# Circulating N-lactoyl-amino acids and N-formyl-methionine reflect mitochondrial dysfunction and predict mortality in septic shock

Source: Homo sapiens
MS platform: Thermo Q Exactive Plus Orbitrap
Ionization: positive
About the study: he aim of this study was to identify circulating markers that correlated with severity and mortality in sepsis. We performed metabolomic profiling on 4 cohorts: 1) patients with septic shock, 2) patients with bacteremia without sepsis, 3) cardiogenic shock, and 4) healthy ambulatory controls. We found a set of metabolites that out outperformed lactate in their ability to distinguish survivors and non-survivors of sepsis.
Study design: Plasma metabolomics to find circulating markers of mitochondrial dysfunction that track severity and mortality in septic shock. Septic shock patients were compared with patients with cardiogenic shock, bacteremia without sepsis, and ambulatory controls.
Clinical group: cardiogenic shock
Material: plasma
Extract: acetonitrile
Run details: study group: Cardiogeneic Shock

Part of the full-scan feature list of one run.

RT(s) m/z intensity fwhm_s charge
84 126.066 5.8e5 5 -
84 120.056 4.5e5 5 -
84 149.095 4.2e5 5 -
84 115.050 4.0e5 6 -
84 126.093 3.3e5 5 -
84 151.110 3.0e5 5 -
84 125.071 2.8e5 5 -
84 97.040 2.7e5 5 -
84 97.076 1.9e5 5 -
84 101.071 1.9e5 5 -
84 127.086 1.1e5 5 -
87 74.096 5.7e5 5 -
87 93.070 3.9e5 4 -
87 83.085 3.2e5 5 -
87 115.075 2.6e5 6 -
87 199.169 1.6e5 5 -
87 141.091 1.6e5 9 -
87 167.107 7.2e4 9 -
88 88.076 7.4e5 6 -
88 582.243 5.7e5 5 -
88 109.101 5.0e5 5 -
88 102.091 4.5e5 38 -
88 130.086 4.1e5 7 -
88 135.101 3.3e5 7 -
88 118.065 2.8e5 7 -
88 856.584 2.8e5 5 -
88 123.117 2.4e5 6 -
88 300.134 2.3e5 17 -
88 171.149 2.2e5 8 -
88 313.143 2.1e5 112 -
88 128.107 1.8e5 11 -
88 368.425 1.6e5 5 -
88 98.983 1.4e5 8 -
88 107.085 1.4e5 11 -
88 93.021 1.2e5 5 -
88 227.164 1.1e5 5 -
88 122.096 9.6e4 5 -
88 136.076 9.4e4 6 -
88 117.066 5.3e4 7 -
88 123.055 5.0e4 7 -
89 790.573 7.8e5 5 1
89 73.065 6.9e5 8 -
89 363.216 6.9e5 6 -
89 840.619 3.6e5 5 -
89 325.248 2.9e5 5 -
89 92.731 2.6e5 6 -
89 140.107 2.2e5 6 -
89 131.107 2.1e5 5 -
89 860.613 2.0e5 5 -
89 90.063 1.9e5 9 -
89 198.128 1.9e5 6 -
89 117.091 1.9e5 15 -
89 251.185 1.7e5 7 -
89 92.843 1.5e5 6 -
90 804.552 8.2e5 6 1
90 89.952 8.2e5 6 -
90 310.155 5.8e5 6 -
90 750.543 5.3e5 6 1
90 820.583 5.0e5 5 1
90 764.558 4.6e5 6 1
90 86.726 4.3e5 5 -
90 752.557 3.9e5 8 1
90 85.397 3.6e5 6 -
90 822.598 3.1e5 6 -
90 848.652 2.7e5 9 -
90 748.526 2.7e5 7 -
90 195.639 2.6e5 7 -
90 824.614 2.0e5 8 -
90 825.617 1.7e5 5 -
90 776.558 1.7e5 5 -
90 877.686 1.7e5 6 -
90 876.681 1.6e5 7 -
90 842.636 1.5e5 14 -
90 92.955 1.4e5 6 -
90 166.144 1.4e5 5 -
90 155.143 1.2e5 5 -
90 779.574 8.1e4 5 -
92 402.249 4.7e5 8 -
92 184.067 4.5e5 9 -
92 90.289 3.4e5 8 -
92 850.667 2.5e5 8 -
92 90.400 1.9e5 7 -
92 778.574 9.0e4 5 -
92 195.890 8.6e4 6 -
93 277.094 7.4e5 6 -
93 766.537 6.3e5 8 1
93 98.984 6.1e5 19 -
93 754.538 4.8e5 7 1
93 86.096 4.3e5 20 -
93 238.099 3.9e5 6 -
93 84.060 3.3e5 6 -
93 293.068 3.2e5 6 -
93 724.526 2.9e5 8 1
93 256.110 2.6e5 6 -
93 716.557 1.9e5 6 -
93 111.117 1.8e5 7 -
93 431.315 1.7e5 8 -
93 85.841 1.6e5 6 -
93 86.095 1.3e5 15 -
94 764.522 6.3e5 8 1
94 742.536 5.0e5 7 1
94 189.639 4.3e5 7 -
94 718.573 4.3e5 8 1
94 84.730 3.6e5 7 -
94 300.170 3.5e5 6 -
94 81.393 2.9e5 7 -
94 72.081 2.1e5 41 -
94 192.080 2.0e5 6 -
94 189.890 1.9e5 7 -
94 90.091 1.5e5 13 -
94 87.621 1.4e5 8 -
95 706.537 4.4e5 6 1
95 193.143 3.0e5 5 -
95 156.102 2.6e5 9 -
95 772.548 2.4e5 6 -
95 147.055 2.3e5 11 -
95 773.552 2.3e5 5 -
95 171.066 2.0e5 6 -
95 388.393 1.7e5 5 -
95 140.011 1.4e5 18 -
95 878.696 1.3e5 11 -
96 716.522 7.7e5 6 1
96 130.065 6.6e5 11 -
96 167.093 4.1e5 7 -
96 159.101 4.0e5 5 -
96 256.299 3.9e5 8 -
96 798.562 3.5e5 5 1
96 386.112 3.3e5 5 -
96 84.505 2.4e5 8 -
96 720.588 2.3e5 6 -
96 800.576 2.2e5 7 -
96 203.081 2.0e5 7 -
96 194.138 2.0e5 5 -
96 760.509 1.9e5 8 -
96 720.551 1.6e5 5 -
96 391.284 1.6e5 71 -
96 125.096 1.6e5 6 -
96 143.107 1.4e5 6 -
96 177.112 1.4e5 11 -
96 87.622 1.0e5 6 -
96 81.617 9.0e4 6 -
97 904.590 8.1e5 5 1
97 78.173 7.6e5 5 -
97 627.534 7.6e5 5 1
97 757.621 7.5e5 5 -
97 281.106 7.5e5 7 1
97 776.578 7.2e5 5 -
97 809.650 6.6e5 5 -
97 77.949 5.5e5 5 -
97 448.341 5.3e5 4 -
97 466.298 5.1e5 5 1
97 727.573 5.1e5 4 1
97 816.619 4.9e5 9 1
97 490.321 4.7e5 6 -
97 265.111 4.7e5 5 -
97 673.527 4.3e5 5 -
97 270.191 4.3e5 5 -
97 450.358 4.1e5 5 -
97 454.389 3.0e5 4 -
97 78.285 2.8e5 5 -
97 538.482 2.6e5 5 -
97 717.588 2.5e5 5 -
97 592.469 2.5e5 6 -
97 484.353 2.5e5 5 -
97 534.348 2.4e5 6 -
97 599.503 2.1e5 5 -
97 78.061 2.0e5 5 -
97 299.097 2.0e5 6 -
97 876.558 1.8e5 5 -
97 755.606 1.7e5 4 -
97 717.555 1.4e5 6 -
97 81.064 1.3e5 5 -
97 75.059 1.2e5 5 -
97 902.573 1.0e5 5 -
99 813.680 7.9e5 6 1
99 371.326 3.9e5 5 -
99 506.360 2.7e5 6 -
99 253.164 2.7e5 6 -
99 396.310 2.3e5 6 -
99 386.326 2.1e5 5 -
99 540.497 1.8e5 8 -
99 799.667 1.7e5 11 1
99 715.573 1.4e5 5 -
99 105.037 1.3e5 5 -
99 167.107 1.2e5 5 -
99 594.484 1.0e5 6 -
99 85.028 9.8e4 9 -
100 372.310 7.5e5 5 -
100 394.295 3.7e5 6 -
100 552.402 2.8e5 5 -
100 818.637 2.4e5 9 -
100 157.083 2.0e5 5 -
100 210.091 1.6e5 5 -
100 494.360 1.4e5 5 -
100 365.232 1.3e5 12 -
100 184.060 1.2e5 7 -
100 464.282 9.3e4 6 -
100 841.624 8.1e4 12 -
101 572.371 5.3e5 6 1
101 358.295 5.3e5 6 -
